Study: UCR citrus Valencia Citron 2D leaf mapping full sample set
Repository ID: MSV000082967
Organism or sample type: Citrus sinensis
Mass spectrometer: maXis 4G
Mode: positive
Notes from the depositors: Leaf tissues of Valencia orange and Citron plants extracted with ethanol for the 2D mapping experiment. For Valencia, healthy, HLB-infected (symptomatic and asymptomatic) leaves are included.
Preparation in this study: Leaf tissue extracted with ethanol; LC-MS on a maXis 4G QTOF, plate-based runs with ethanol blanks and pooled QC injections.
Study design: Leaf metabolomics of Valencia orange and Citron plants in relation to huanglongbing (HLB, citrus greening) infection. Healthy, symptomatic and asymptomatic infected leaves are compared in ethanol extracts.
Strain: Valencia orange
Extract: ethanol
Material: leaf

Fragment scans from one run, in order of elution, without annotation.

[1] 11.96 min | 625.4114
111.042/8
119.085/100
135.078/10
197.111/10
226.985/9
296.098/11
407.204/8
422.793/6
452.908/9
491.349/8
621.980/9
622.435/6
623.331/9
625.416/19

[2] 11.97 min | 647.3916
87.974/3
120.082/3
238.141/4
271.037/3
326.113/3
333.216/4
408.835/3
503.042/3
559.291/3
595.993/3
627.425/4
644.441/4
645.480/13
647.394/100

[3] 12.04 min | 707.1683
225.064/5
299.075/4
355.051/3
355.087/3
358.083/3
372.091/5
375.104/3
446.130/3
453.042/3
548.931/2
580.001/3
705.183/4
705.483/3
707.168/100

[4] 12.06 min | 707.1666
226.040/1
285.012/2
297.082/2
299.063/2
301.055/2
355.066/1
357.069/2
371.096/2
372.103/3
373.102/2
431.087/1
445.112/2
447.118/2
707.167/100

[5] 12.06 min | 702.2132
223.065/99
225.040/52
285.008/68
299.061/69
341.018/36
355.070/48
359.027/67
371.104/100
372.103/28
373.095/30
429.083/60
430.099/31
445.124/80
446.115/35

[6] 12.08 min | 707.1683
167.055/1
224.067/2
285.001/2
299.053/2
300.080/1
356.069/2
357.064/2
360.040/1
371.096/3
372.106/2
373.098/7
431.090/1
705.187/1
707.168/100

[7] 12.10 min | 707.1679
184.876/4
193.143/4
231.083/3
299.082/6
357.074/5
372.103/6
430.081/6
574.951/4
698.994/4
703.507/4
705.137/4
705.187/17
705.471/4
707.168/100

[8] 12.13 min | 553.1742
101.095/11
152.965/12
236.210/10
298.318/13
384.733/10
465.684/10
536.988/14
538.495/18
539.977/12
550.608/15
550.637/10
551.486/10
551.660/13
553.166/100

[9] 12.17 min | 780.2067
266.992/15
268.978/18
300.065/14
314.275/14
317.887/14
343.018/15
357.066/14
430.101/13
446.135/14
447.115/13
677.544/14
776.158/16
777.494/14
780.204/100

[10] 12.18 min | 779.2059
297.084/11
298.078/17
357.064/7
359.993/7
371.110/14
372.096/10
373.090/10
374.101/6
431.100/8
445.112/10
522.172/6
653.477/6
777.546/6
779.208/100

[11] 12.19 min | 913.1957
148.062/14
150.047/17
215.990/13
248.987/17
268.977/30
269.990/14
285.990/22
343.022/21
359.033/19
374.090/23
422.118/15
451.465/16
574.787/14
913.197/100

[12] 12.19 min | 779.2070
214.132/4
225.050/5
268.949/5
285.005/5
313.177/5
355.070/10
357.077/6
360.027/8
372.108/9
373.097/11
429.087/5
432.079/5
539.371/4
779.207/100

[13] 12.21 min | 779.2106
149.048/7
223.068/11
299.061/8
300.062/6
355.069/9
356.072/8
357.075/10
371.099/12
372.095/13
373.098/7
446.115/7
447.121/13
677.534/7
779.208/100

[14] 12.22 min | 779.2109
227.035/6
297.088/6
299.076/6
355.066/10
356.073/6
357.069/6
371.098/13
372.103/10
373.097/19
374.091/7
429.103/7
446.121/8
447.124/6
779.207/100

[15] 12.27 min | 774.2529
223.063/22
225.043/20
281.050/16
285.010/25
297.081/26
299.063/52
355.069/48
356.073/13
359.025/22
371.100/100
372.104/22
429.088/22
445.116/21
446.120/22

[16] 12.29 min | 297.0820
123.049/29
130.998/20
184.891/39
185.005/23
207.030/22
225.975/22
251.921/25
262.982/20
266.997/70
267.117/19
268.320/36
282.978/23
283.030/100
284.024/25

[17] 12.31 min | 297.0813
127.109/23
184.885/23
190.997/35
209.011/19
217.872/19
225.040/79
227.028/28
233.910/27
265.021/34
275.895/20
281.045/18
282.992/19
283.028/100
285.041/23

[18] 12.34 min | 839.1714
169.993/14
283.046/23
285.012/31
299.062/35
300.058/25
357.057/16
359.029/34
371.100/20
373.092/20
499.371/14
779.221/18
780.216/32
810.894/15
839.178/100

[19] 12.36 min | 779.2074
225.038/8
283.042/6
285.003/8
299.064/7
300.065/9
301.061/7
355.072/10
356.069/7
359.022/8
360.024/6
371.097/17
372.098/12
373.094/7
779.207/100

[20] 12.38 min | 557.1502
184.887/4
225.048/5
226.039/6
227.038/9
240.101/4
286.997/5
301.062/6
357.066/4
384.734/4
390.071/4
392.717/5
554.566/10
555.263/4
557.153/100

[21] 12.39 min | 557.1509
87.982/3
168.037/3
223.063/3
297.086/5
298.316/4
299.070/5
300.062/3
301.060/5
358.073/4
372.093/4
373.108/7
375.075/3
555.169/4
557.153/100

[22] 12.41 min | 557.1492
153.049/8
225.042/14
225.060/12
283.277/11
284.030/10
298.294/11
298.316/14
341.917/9
373.097/10
387.017/11
431.092/16
554.544/9
555.568/12
557.148/100

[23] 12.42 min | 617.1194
217.063/4
224.072/4
225.048/3
226.014/7
226.041/3
281.056/4
297.093/6
298.089/4
299.055/9
301.060/8
305.299/4
356.064/7
357.066/4
617.116/100

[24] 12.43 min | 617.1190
184.900/2
224.058/2
225.064/2
227.037/2
297.081/5
299.052/3
299.094/2
300.062/6
301.056/4
356.062/3
357.063/6
362.027/2
374.087/3
617.114/100

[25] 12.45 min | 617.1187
224.072/3
225.028/2
226.042/4
285.020/3
297.085/5
299.051/5
299.082/5
300.070/3
301.057/3
357.071/8
359.044/3
375.067/2
614.183/3
617.120/100

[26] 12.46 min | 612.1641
223.063/58
225.042/41
225.069/19
226.053/18
281.049/32
285.013/22
297.079/32
298.081/32
299.061/100
300.062/19
355.069/75
356.069/39
357.076/17
373.090/26

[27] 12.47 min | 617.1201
223.073/6
225.040/18
225.061/11
226.053/5
227.051/9
285.009/5
297.082/9
301.063/8
355.073/4
357.072/8
359.057/4
373.079/4
373.102/6
617.116/100

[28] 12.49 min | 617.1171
165.016/19
181.982/18
186.928/16
187.118/19
225.040/22
225.062/34
283.030/25
297.077/19
300.103/16
303.069/16
340.042/17
373.106/16
597.117/25
617.125/100

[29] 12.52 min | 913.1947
228.035/11
281.052/17
297.082/12
299.056/14
301.060/15
355.063/28
356.063/16
371.099/31
372.101/30
373.108/12
909.225/18
909.658/11
910.239/14
913.191/100

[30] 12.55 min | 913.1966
223.060/14
283.008/11
298.079/11
299.068/10
355.063/10
357.067/12
371.102/19
372.103/22
373.097/12
429.094/9
445.125/16
909.250/12
910.236/15
913.193/100

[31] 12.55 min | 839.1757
226.043/14
227.036/11
284.029/10
299.062/46
300.061/10
355.054/11
360.027/15
373.102/24
419.998/11
430.087/12
523.116/10
749.829/12
808.013/11
839.182/100

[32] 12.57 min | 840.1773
223.060/13
273.190/11
299.057/13
301.058/13
302.067/15
343.003/16
356.069/11
373.088/12
508.431/12
527.092/11
824.166/10
837.216/13
837.692/12
840.178/100

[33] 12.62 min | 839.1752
138.079/12
223.068/27
226.040/16
227.033/14
285.007/15
287.010/15
300.063/21
355.078/23
357.073/18
371.095/12
373.102/34
429.082/16
676.582/13
839.176/100

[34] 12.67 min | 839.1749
80.948/7
82.944/8
162.076/8
223.063/14
238.993/8
239.167/6
284.028/9
299.060/18
355.143/7
356.069/7
371.105/25
372.089/8
446.168/7
839.178/100

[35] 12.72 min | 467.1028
173.983/6
184.888/16
190.901/10
209.018/9
284.824/8
379.797/10
431.081/7
465.353/9
465.421/11
467.101/100

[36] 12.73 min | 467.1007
117.958/1
149.054/1
178.054/1
191.908/1
240.150/1
340.712/1
346.351/1
429.090/1
431.081/1
447.147/1
448.131/1
453.858/1
465.361/1
467.103/100

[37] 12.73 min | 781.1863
223.058/4
226.044/3
243.932/3
281.054/3
286.013/3
287.006/3
299.066/6
301.058/3
355.064/5
371.105/5
372.095/3
374.118/3
446.125/2
781.190/100

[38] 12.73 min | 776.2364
223.066/42
225.043/61
266.997/22
285.012/30
299.063/94
301.063/26
355.072/65
356.072/24
371.101/100
372.103/23
373.095/25
429.090/24
445.117/34
446.127/25

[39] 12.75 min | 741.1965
149.046/20
167.057/22
225.050/14
239.094/19
281.052/19
283.033/15
299.059/100
300.063/19
301.058/23
359.024/23
415.043/19
429.087/18
503.108/29
505.101/17

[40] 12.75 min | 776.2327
207.032/29
223.059/50
225.044/83
281.048/28
285.010/49
297.088/27
299.058/100
355.073/96
359.030/27
371.104/76
372.099/45
373.096/31
429.089/28
445.120/44

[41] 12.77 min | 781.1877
190.903/5
225.046/7
227.032/4
282.052/5
297.076/5
299.057/6
371.096/6
373.098/7
429.081/4
653.502/6
693.979/8
779.216/7
779.481/5
781.187/100

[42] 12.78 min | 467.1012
124.052/1
173.989/1
208.912/1
235.032/1
327.180/1
430.086/1
448.109/1
452.338/1
452.381/1
462.364/1
463.148/1
465.031/1
465.374/3
467.102/100

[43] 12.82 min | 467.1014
80.947/4
204.089/4
255.137/3
265.142/3
278.853/4
291.748/2
302.825/5
316.793/4
428.972/4
447.104/4
462.958/4
465.245/4
465.372/4
467.103/100

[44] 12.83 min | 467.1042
141.067/7
168.041/6
184.884/6
215.995/5
300.974/10
323.114/6
329.131/7
337.904/5
385.303/6
459.199/5
464.232/6
464.266/6
465.373/5
467.104/100

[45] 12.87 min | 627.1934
189.068/6
194.011/5
224.069/5
225.042/12
286.021/5
293.144/8
300.069/7
355.072/6
373.099/9
374.133/6
452.953/7
470.345/9
623.531/8
627.193/100

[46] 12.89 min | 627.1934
190.899/7
225.052/11
226.043/5
227.043/11
228.045/5
291.130/9
292.123/5
301.051/7
355.070/4
357.069/4
446.143/5
447.125/4
625.228/6
627.192/100

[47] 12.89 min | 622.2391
207.025/13
209.030/20
225.042/100
281.055/14
285.005/17
291.124/36
291.152/11
299.065/22
301.057/15
302.822/11
355.069/12
356.060/15
357.061/12
371.105/28

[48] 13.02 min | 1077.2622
225.038/27
266.993/20
299.063/63
355.069/21
356.072/35
357.071/18
359.026/59
360.018/18
371.104/32
372.108/29
373.095/30
374.092/19
445.118/29
1077.266/100

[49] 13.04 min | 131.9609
100.508/15
121.966/100
123.964/5
131.961/11

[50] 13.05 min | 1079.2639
226.045/11
284.998/7
299.059/17
300.061/10
301.057/11
355.070/18
356.072/6
361.036/11
363.026/7
429.078/7
448.115/7
1076.287/7
1077.269/100
1079.273/84

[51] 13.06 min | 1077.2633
225.045/12
287.004/10
299.062/28
300.055/12
301.066/10
341.018/11
355.066/14
356.070/15
359.029/27
371.102/27
429.089/12
445.117/15
447.120/16
1077.260/100

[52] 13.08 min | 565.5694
281.299/44
282.278/100
283.282/23
299.313/11
309.301/6
309.331/24
310.311/96
311.309/23
324.149/5
327.333/14
387.211/5
395.279/5
465.324/8
565.572/68

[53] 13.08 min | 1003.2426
207.029/11
223.068/14
225.039/14
281.041/14
285.005/20
299.060/27
301.058/17
355.068/32
358.068/12
359.029/13
371.106/22
372.101/22
447.138/13
1003.244/100

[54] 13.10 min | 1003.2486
225.045/22
285.014/49
286.016/15
299.066/29
300.059/23
301.059/24
355.070/42
356.070/31
359.023/25
360.033/19
371.102/38
372.105/23
373.093/19
1003.236/100

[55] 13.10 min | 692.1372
223.060/9
224.064/7
225.044/31
269.006/12
301.058/14
302.048/8
347.821/8
355.067/12
371.102/9
372.097/13
373.094/15
376.085/13
431.090/9
692.139/100

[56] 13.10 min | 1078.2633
223.064/13
225.040/10
281.049/11
300.057/17
355.071/40
371.097/17
372.107/19
373.106/14
429.099/12
430.090/13
446.125/10
1075.294/15
1076.306/17
1078.263/100

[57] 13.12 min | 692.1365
113.059/14
190.911/15
213.004/15
216.005/17
223.059/15
224.065/18
227.050/16
284.031/14
285.008/16
357.069/22
481.012/14
631.186/18
690.480/15
692.142/100

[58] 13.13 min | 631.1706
223.062/9
225.045/6
297.086/6
298.086/5
299.065/6
300.069/5
355.068/5
357.069/10
371.103/7
372.100/9
373.104/15
374.100/6
447.116/7
631.171/100

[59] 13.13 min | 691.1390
224.063/15
225.044/46
226.049/17
229.023/12
299.069/17
300.057/13
301.064/20
310.312/16
356.083/19
357.067/44
371.097/22
373.103/13
688.177/20
691.135/100

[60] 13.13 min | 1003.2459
223.063/16
225.041/18
267.005/15
285.013/16
299.060/26
341.017/16
355.067/35
357.066/20
359.028/38
371.097/33
372.107/16
445.122/17
447.112/17
1003.249/100

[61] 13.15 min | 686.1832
223.062/72
225.043/35
285.006/26
286.010/17
297.085/46
299.059/50
355.070/93
356.065/29
357.068/27
359.033/30
371.102/100
372.099/56
373.100/39
429.094/45

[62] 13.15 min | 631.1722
125.035/7
147.069/9
149.047/8
207.027/8
208.034/7
225.035/18
227.044/7
299.063/7
300.056/8
359.038/10
373.071/12
405.970/9
446.121/12
631.167/100

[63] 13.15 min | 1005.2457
223.073/6
283.037/8
299.058/8
301.076/7
356.075/12
357.074/7
358.999/8
371.106/7
430.095/9
431.085/9
446.125/9
505.113/12
1003.245/100
1005.242/57

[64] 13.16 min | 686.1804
223.061/57
225.041/69
281.051/22
285.010/20
297.084/52
298.080/16
299.062/72
355.070/100
356.071/34
357.068/16
371.099/87
372.100/36
373.082/31
429.093/26

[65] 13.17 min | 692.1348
190.898/10
223.062/20
225.034/10
226.063/11
266.981/11
284.030/10
299.066/18
299.076/20
300.066/11
301.063/10
357.061/11
372.102/13
689.163/11
692.137/100

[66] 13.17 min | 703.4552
109.095/3
119.083/3
168.037/3
241.085/3
284.820/4
299.062/4
359.179/5
615.580/4
618.108/4
632.168/3
682.507/4
683.479/5
701.410/4
703.456/100

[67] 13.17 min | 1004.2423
225.044/38
227.040/17
266.997/27
282.052/24
285.015/18
299.061/95
300.064/23
357.073/43
371.104/67
421.914/18
432.094/18
447.135/18
992.367/18
1004.245/100

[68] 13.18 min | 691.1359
223.060/12
224.059/9
225.038/8
297.077/8
298.069/8
299.079/7
301.056/10
355.068/8
356.073/11
357.062/8
358.071/9
373.091/9
688.181/7
691.135/100

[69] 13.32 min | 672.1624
167.058/27
169.047/25
207.050/25
208.893/23
224.072/21
225.036/40
227.039/39
281.038/26
297.074/20
322.068/20
357.085/33
669.207/43
670.208/30
672.163/100

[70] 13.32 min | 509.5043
226.218/7
254.245/100
255.245/13
281.295/14
282.273/74
282.309/24
283.281/18
286.005/8
299.337/7
310.313/13
447.436/12
471.089/7
487.993/7
507.224/11

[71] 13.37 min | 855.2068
223.063/7
225.044/12
285.020/8
297.086/6
299.068/10
355.070/8
356.067/9
371.101/15
372.098/13
373.104/12
430.094/8
445.115/7
447.114/11
855.205/100

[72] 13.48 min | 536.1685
149.041/14
167.048/15
223.062/15
281.051/18
283.027/19
299.063/100
300.065/56
301.061/31
344.976/29
359.023/16
381.802/18
503.105/34
505.100/41
536.165/24

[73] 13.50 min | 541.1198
149.044/3
167.057/3
284.038/2
299.060/7
300.054/6
301.058/8
361.026/2
417.032/2
505.104/3
506.106/3
507.104/2
538.165/4
539.154/3
541.119/100

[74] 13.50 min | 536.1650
147.065/9
167.054/37
225.041/18
281.054/19
283.030/16
299.062/100
300.060/28
301.057/11
344.973/17
345.981/10
359.028/16
416.033/9
503.103/18
519.147/18

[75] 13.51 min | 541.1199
167.052/2
283.049/2
299.058/5
300.060/4
301.061/6
302.061/2
346.978/2
360.031/1
417.034/2
505.103/3
506.104/2
521.146/2
538.166/2
541.121/100

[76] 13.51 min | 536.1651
147.066/15
149.044/18
167.054/31
281.053/22
283.027/15
299.061/100
300.063/20
301.060/25
344.971/24
346.975/14
415.034/14
503.110/37
505.105/16
519.138/21

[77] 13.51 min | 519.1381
149.048/11
167.052/26
225.043/14
281.051/14
283.034/17
284.027/10
299.060/100
300.066/24
301.063/10
344.980/22
359.029/10
415.036/36
416.033/17
504.109/15

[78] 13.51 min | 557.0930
173.988/12
190.916/13
223.079/8
283.252/11
285.820/16
357.142/10
392.008/11
460.997/10
553.811/11
553.941/9
554.563/49
555.412/12
555.561/23
557.090/100

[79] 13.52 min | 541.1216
167.056/2
223.065/1
299.062/2
300.061/2
301.058/3
302.062/1
346.970/1
417.027/1
505.101/2
506.109/2
521.137/1
522.139/1
539.165/1
541.121/100

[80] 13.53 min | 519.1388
149.044/22
167.055/31
168.055/11
225.042/10
239.094/10
266.999/12
281.050/23
283.029/20
299.061/100
300.064/37
344.978/28
346.979/9
415.039/17
503.110/10

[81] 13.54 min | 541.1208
227.042/1
299.061/2
300.061/2
301.058/4
346.970/1
417.027/1
505.106/3
506.107/1
521.137/2
522.139/1
536.167/1
538.162/2
539.161/1
541.120/100

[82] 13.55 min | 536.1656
149.043/22
167.055/18
225.044/13
239.096/17
281.051/21
299.062/100
300.060/25
344.975/17
345.971/10
415.037/11
503.109/20
504.110/16
519.133/12
520.139/16

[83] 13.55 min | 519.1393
149.045/19
150.043/12
167.053/23
283.029/33
297.082/13
299.060/100
300.061/49
326.961/11
344.977/14
346.971/11
359.028/16
416.043/12
417.032/13
503.113/29

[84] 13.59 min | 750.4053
189.163/6
255.042/11
273.072/6
387.205/8
448.147/6
471.143/8
489.181/5
693.351/20
695.346/8
709.381/100
710.384/38
711.114/6
711.380/47
712.379/18

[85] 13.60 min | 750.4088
219.094/6
331.152/11
333.067/5
387.208/9
487.183/11
488.186/8
489.153/7
693.342/23
694.357/10
709.287/6
709.377/100
710.379/27
711.378/55
712.374/18

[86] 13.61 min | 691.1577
239.097/29
240.091/42
285.022/32
299.054/43
357.066/36
359.074/38
361.020/47
362.028/34
430.092/32
432.084/51
687.223/34
688.202/70
689.157/100
691.153/82

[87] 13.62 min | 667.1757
147.063/18
221.070/14
225.039/21
239.095/16
281.049/17
297.097/17
355.067/39
359.028/56
359.066/18
360.026/23
429.088/100
430.089/35
431.083/23
490.048/13

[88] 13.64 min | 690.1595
149.044/47
167.054/28
225.042/60
239.095/33
301.057/34
358.075/33
359.029/32
361.025/53
430.092/42
431.086/73
432.083/56
687.201/100
688.200/61
690.156/57

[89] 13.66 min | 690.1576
227.040/46
239.093/56
301.062/49
355.068/41
356.068/46
359.030/75
360.032/46
361.024/56
430.089/46
431.089/72
432.088/54
687.203/100
688.203/63
690.161/74

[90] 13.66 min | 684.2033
149.044/21
167.054/27
225.043/48
239.093/53
285.007/25
299.061/36
341.014/18
355.068/63
356.069/19
359.027/79
360.028/24
429.089/100
430.088/39
684.202/79

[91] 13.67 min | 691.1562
225.036/10
240.096/9
301.058/13
356.067/8
357.073/15
361.029/21
362.026/10
431.088/20
432.085/20
433.085/13
687.193/12
688.201/45
689.157/100
691.157/36
